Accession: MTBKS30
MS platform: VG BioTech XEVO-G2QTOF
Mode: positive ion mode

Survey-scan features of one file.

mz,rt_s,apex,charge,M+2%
153.091,157,1.2e2,-,-
1014.379,158,3.3e2,-,-
171.992,158,2.3e2,-,-
852.317,158,1.9e2,-,-
182.979,158,1.7e2,-,-
141.960,158,2.8e2,-,-
239.147,158,1.5e2,-,-
169.085,158,2.0e2,-,-
156.964,158,1.4e2,-,-
94.047,158,1.2e2,-,-
142.085,158,1.5e2,-,-
147.931,158,1.2e2,-,-
803.149,159,2.7e2,-,-
137.061,159,1.5e2,-,-
169.973,159,1.3e2,-,-
139.005,159,1.2e2,-,-
229.155,159,1.2e2,-,-
184.985,159,1.1e2,-,-
323.056,160,2.8e2,-,-
660.254,160,1.2e2,-,-
298.093,161,3.4e2,-,-
724.196,161,1.1e2,-,-
762.115,162,1.7e2,-,-
182.984,163,3.0e2,-,-
235.141,163,2.5e2,-,-
129.017,163,2.4e2,-,-
706.164,163,1.6e2,-,-
132.044,164,2.9e2,-,-
199.986,164,1.3e2,-,-
723.197,164,1.3e2,-,-
288.124,164,3.7e2,-,-
394.581,164,1.8e2,-,-
619.248,164,1.6e2,-,-
402.574,165,3.0e2,-,-
159.963,165,1.4e2,-,-
745.147,165,1.4e2,-,-
801.127,165,1.2e2,-,-
273.061,165,3.6e2,-,-
762.106,165,3.0e2,-,-
630.237,166,1.8e2,-,-
382.056,166,1.7e2,-,-
518.131,166,2.3e2,-,-
403.579,166,1.9e2,-,-
273.057,167,2.2e2,-,-
146.059,168,3.8e2,-,-
202.953,168,3.2e2,-,-
186.958,168,3.1e2,-,-
743.130,168,1.2e2,-,-
674.153,168,1.1e2,-,-
913.289,169,3.6e2,1,-
181.088,169,3.3e2,-,-
130.963,169,3.1e2,-,-
190.084,169,2.8e2,-,-
186.954,169,2.6e2,-,-
454.174,169,1.1e2,-,-
341.087,170,2.6e2,-,-
327.113,170,2.3e2,-,-
345.112,170,1.4e2,-,-
113.963,170,1.2e2,-,-
345.130,170,3.2e2,-,-
327.117,170,1.6e2,-,-
382.057,170,1.6e2,-,-
344.113,171,3.4e2,-,-
130.967,171,3.2e2,-,-
345.138,171,1.8e2,-,-
279.166,171,1.4e2,-,-
171.988,171,1.3e2,-,-
337.089,171,3.4e2,-,-
499.118,171,2.4e2,-,-
1417.382,171,2.1e2,-,-
712.221,171,1.9e2,-,-
174.092,171,1.6e2,-,-
130.065,171,1.3e2,-,-
762.129,171,1.2e2,-,-
308.079,171,1.1e2,-,-
736.151,172,2.8e2,2,-
487.120,172,2.1e2,-,-
723.202,172,2.0e2,-,-
394.585,172,1.6e2,-,-
723.170,172,3.0e2,1,-
142.086,172,2.9e2,-,-
339.045,172,1.7e2,-,-
469.115,172,1.6e2,-,-
531.119,172,1.5e2,-,-
488.125,172,1.3e2,-,-
130.062,172,1.2e2,-,-
723.153,172,1.2e2,-,-
248.129,173,2.6e2,-,-
403.576,173,1.5e2,-,-
158.000,173,1.3e2,-,-
169.976,174,2.9e2,-,-
721.159,174,1.8e2,-,-
737.157,174,1.6e2,-,-
172.075,174,1.6e2,-,-
735.162,174,1.2e2,-,-
148.060,174,1.8e2,-,-
127.076,175,1.4e2,-,-
517.137,175,3.6e2,-,-
169.085,175,1.5e2,-,-
281.117,175,1.1e2,-,-
773.211,177,3.1e2,-,-
407.134,177,2.8e2,-,-
242.144,177,2.4e2,-,-
169.981,177,2.0e2,-,-
154.989,177,1.8e2,-,-
135.041,177,1.8e2,-,-
291.088,177,1.4e2,-,-
466.109,177,1.3e2,-,-
137.061,177,1.2e2,-,-
354.091,178,2.9e2,-,-
129.051,178,2.4e2,-,-
182.983,178,2.3e2,-,-
319.084,178,1.5e2,-,-
353.079,178,3.6e2,-,-
449.038,178,2.5e2,-,-
157.048,178,2.4e2,-,-
396.124,178,2.1e2,-,-
111.043,178,1.5e2,-,-
407.128,178,1.2e2,-,-
517.143,178,1.7e2,-,-
291.078,178,1.7e2,-,-
179.033,179,2.6e2,-,-
577.157,179,1.3e2,-,-
188.956,179,1.2e2,-,-
135.046,179,3.0e2,-,-
613.176,179,2.9e2,-,-
139.037,179,2.3e2,-,-
747.143,179,2.1e2,-,-
465.105,179,1.6e2,-,-
595.260,179,1.5e2,-,-
250.130,179,3.2e2,-,-
181.045,179,2.6e2,-,-
141.958,179,2.5e2,-,-
691.171,179,2.3e2,-,-
705.170,179,2.1e2,-,-
112.016,179,2.0e2,-,-
158.005,179,1.8e2,-,-
342.147,179,1.2e2,-,-
503.252,179,1.1e2,-,-
595.164,179,3.3e2,-,-
207.064,179,2.2e2,-,-
150.074,179,2.0e2,-,-
147.042,179,1.6e2,-,-
89.505,179,1.4e2,-,-
387.097,179,1.4e2,-,-
158.001,179,1.3e2,-,-
153.089,180,1.3e2,-,-
128.950,180,3.6e2,-,-
251.139,180,3.1e2,-,-
852.293,180,2.6e2,1,-
250.126,180,2.4e2,-,-
341.136,180,2.0e2,-,-
393.069,180,2.0e2,-,-
161.059,180,1.4e2,-,-
165.090,180,1.3e2,-,-
139.042,180,1.3e2,-,-
113.960,180,1.2e2,-,-
707.175,180,2.9e2,-,-
182.987,180,2.7e2,-,-
169.971,180,2.0e2,-,-
169.978,180,3.0e2,-,-
111.019,180,3.5e2,-,-
852.302,180,2.1e2,-,-
594.266,180,1.6e2,-,-
327.112,180,1.2e2,-,-
594.256,181,2.7e2,-,-
614.169,181,1.1e2,-,-
127.075,181,1.9e2,-,-
207.061,181,1.5e2,-,-
111.983,181,1.3e2,-,-
710.200,181,3.1e2,-,-
707.193,181,2.3e2,-,-
129.019,181,1.4e2,-,-
365.137,181,1.4e2,-,-
153.128,181,2.1e2,-,-
517.127,181,1.8e2,-,-
347.132,182,2.6e2,-,-
130.050,182,1.9e2,-,-
113.963,182,1.5e2,-,-
169.085,182,1.5e2,-,-
454.019,183,3.3e2,-,-
498.011,183,1.9e2,-,-
747.163,183,1.7e2,1,-
217.537,183,1.3e2,-,-
135.043,183,3.1e2,-,-
913.200,183,3.1e2,2,-
747.142,183,2.5e2,-,-
157.047,183,1.8e2,-,-
544.645,183,1.5e2,-,-
737.163,184,3.9e2,-,-
1117.185,184,3.2e2,-,-
709.180,184,2.5e2,-,-
731.170,184,2.5e2,-,-
270.003,184,2.2e2,-,-
764.133,184,2.2e2,-,-
1114.194,184,1.6e2,-,-
173.133,184,1.5e2,-,-
737.664,184,1.4e2,-,-
601.076,186,3.2e2,-,-
377.081,186,2.6e2,-,-
335.072,186,2.2e2,-,-
163.000,186,1.7e2,-,-
111.042,186,1.4e2,-,-
760.099,186,1.4e2,-,-
288.015,186,1.2e2,-,-
171.104,187,2.7e2,-,-
134.037,187,1.5e2,-,-
139.037,187,1.4e2,-,-
139.040,188,2.1e2,-,-
578.243,188,1.6e2,-,-
130.050,188,1.4e2,-,-
148.061,188,1.3e2,-,-
343.085,188,1.1e2,-,-
365.062,189,3.6e2,-,-
238.053,189,2.6e2,-,-
153.093,189,2.6e2,-,-
597.171,189,1.5e2,-,-
710.211,190,3.3e2,-,-
217.544,190,2.1e2,-,-
195.031,190,1.5e2,-,-
449.039,190,1.4e2,-,-
374.080,190,1.2e2,-,-
517.135,190,2.4e2,-,-
400.152,190,1.8e2,-,-
498.017,190,1.7e2,-,-
207.148,190,1.6e2,-,-
535.142,191,2.2e2,-,-
536.154,191,1.2e2,-,-
227.162,191,1.1e2,-,-
454.027,191,1.2e2,-,-
128.951,192,3.4e2,-,-
158.004,192,2.3e2,-,-
535.130,192,1.8e2,-,-
183.099,192,1.1e2,-,-
707.170,192,1.3e2,-,-
484.198,192,2.9e2,-,-
440.152,193,1.7e2,-,-
113.963,193,1.4e2,-,-
207.101,193,1.2e2,-,-
209.112,193,1.2e2,-,-
207.063,193,1.7e2,-,-
158.006,193,1.3e2,-,-
240.156,193,1.1e2,-,-
202.948,195,1.8e2,-,-
210.141,195,1.1e2,-,-
127.075,195,3.2e2,-,-
225.147,195,2.9e2,-,-
456.069,195,2.4e2,-,-
354.088,195,1.6e2,-,-
165.091,195,1.5e2,-,-
265.162,195,1.2e2,-,-
443.121,195,2.0e2,-,-
154.990,195,1.5e2,-,-
207.068,195,1.4e2,-,-
710.196,195,1.1e2,-,-
709.184,196,3.3e2,-,-
259.080,196,1.3e2,-,-
421.197,197,1.4e2,-,-
169.086,197,1.3e2,-,-
448.225,197,2.2e2,-,-
141.955,197,1.6e2,-,-
149.929,197,1.4e2,-,-
147.117,197,1.2e2,-,-
127.039,197,1.2e2,-,-
478.654,198,2.3e2,2,-
375.140,198,1.6e2,-,-
182.079,198,2.6e2,-,-
473.239,198,1.4e2,-,-
111.016,198,1.2e2,-,-
353.076,198,1.1e2,-,-
461.134,198,2.6e2,-,-
147.045,198,2.1e2,-,-
130.971,198,2.1e2,-,-
169.977,199,2.8e2,-,-
707.177,199,1.8e2,-,-
165.054,199,1.5e2,-,-
111.020,199,3.7e2,-,-
595.162,199,2.7e2,-,-
141.958,199,1.5e2,-,-
469.143,199,2.5e2,-,-
208.070,199,1.6e2,-,-
112.017,199,1.6e2,-,-
171.990,200,1.6e2,-,-
193.085,200,1.4e2,-,-
425.074,200,2.2e2,-,-
113.964,200,2.0e2,-,-
484.199,200,1.2e2,-,-
408.642,200,2.5e2,-,-
169.975,200,2.4e2,-,-
517.136,200,1.8e2,1,-
186.953,201,2.8e2,-,-
395.069,201,2.0e2,-,-
154.989,201,1.8e2,-,-
197.116,201,1.6e2,-,-
308.090,201,1.4e2,-,-
171.099,201,1.2e2,-,-
399.633,201,1.1e2,-,-
534.196,201,3.7e2,-,-
208.065,201,1.2e2,-,-
181.120,201,1.1e2,-,-
709.200,202,3.4e2,-,-
175.148,202,2.7e2,-,-
191.141,202,1.5e2,-,-
130.049,202,1.4e2,-,-
395.063,203,3.7e2,-,-
394.051,203,3.6e2,-,-
147.065,203,2.5e2,-,-
369.081,203,2.0e2,-,-
190.957,203,1.5e2,-,-
186.056,203,1.1e2,-,-
129.056,204,3.0e2,-,-
762.132,204,2.8e2,-,-
111.042,204,2.5e2,-,-
408.013,204,2.3e2,-,-
408.000,204,1.5e2,-,-
727.160,204,1.4e2,-,-
151.036,204,1.3e2,-,-
167.108,204,1.3e2,-,-
129.052,205,2.4e2,-,-
238.055,205,2.0e2,-,-
207.064,206,3.3e2,-,-
342.134,206,2.8e2,-,-
235.096,206,2.1e2,-,-
112.015,206,1.2e2,-,-
571.187,206,3.5e2,-,-
342.149,206,2.3e2,-,-
700.282,206,1.3e2,-,-
193.066,207,1.3e2,-,-
140.107,207,2.4e2,-,-
147.115,207,2.3e2,-,-
325.068,207,1.7e2,-,-
205.085,207,1.5e2,-,-
121.100,207,1.2e2,-,-
119.084,208,2.6e2,-,-
426.167,208,2.4e2,-,-
151.146,208,1.7e2,-,-
191.138,208,1.4e2,-,-
572.180,208,1.3e2,-,-
123.079,209,2.6e2,-,-
611.165,209,2.6e2,-,-
113.057,209,2.2e2,-,-
182.984,209,1.9e2,-,-
440.105,209,1.6e2,-,-
322.147,209,1.2e2,-,-
571.198,209,2.6e2,-,-
191.145,209,1.8e2,-,-
571.686,209,1.7e2,-,-
137.091,209,1.6e2,-,-
85.064,209,1.2e2,-,-
209.149,210,2.0e2,-,-
371.144,212,1.7e2,-,-
215.076,212,1.2e2,-,-
167.102,212,1.7e2,-,-
110.019,213,3.3e2,-,-
148.055,213,2.1e2,-,-
202.953,213,1.4e2,-,-
199.983,213,1.3e2,-,-
164.040,214,2.8e2,-,-
173.132,214,2.3e2,-,-
186.953,214,1.9e2,-,-
153.091,214,1.8e2,-,-
564.190,214,1.7e2,-,-
484.201,214,1.6e2,-,-
406.194,214,1.3e2,-,-
563.177,214,3.8e2,-,-
175.148,214,2.6e2,-,-
709.201,214,2.1e2,-,-
330.137,214,1.7e2,-,-
171.994,214,1.6e2,-,-
359.181,214,1.3e2,-,-
179.031,214,1.6e2,-,-
129.018,214,1.3e2,-,-
164.044,215,2.6e2,-,-
319.082,215,1.6e2,-,-
169.082,215,1.4e2,-,-
563.677,215,2.5e2,-,-
339.100,215,1.8e2,-,-
425.155,215,1.6e2,-,-
463.153,215,1.1e2,-,-
346.136,215,1.8e2,-,-
169.970,215,1.5e2,-,-
205.087,216,2.0e2,-,-
319.117,216,1.6e2,-,-
375.136,216,1.5e2,-,-
177.055,216,1.4e2,-,-
156.966,216,1.3e2,-,-
169.085,216,1.2e2,-,-
181.117,216,1.2e2,-,-
781.258,216,2.0e2,-,-
112.017,216,1.3e2,-,-
781.212,216,1.2e2,-,-
137.055,216,1.2e2,-,-
355.109,216,2.5e2,-,-
95.086,216,1.3e2,-,-
113.966,216,1.3e2,-,-
401.177,217,2.8e2,-,-
125.098,217,1.2e2,-,-
665.256,217,1.1e2,-,-
760.307,217,1.6e2,-,-
355.099,217,1.6e2,-,-
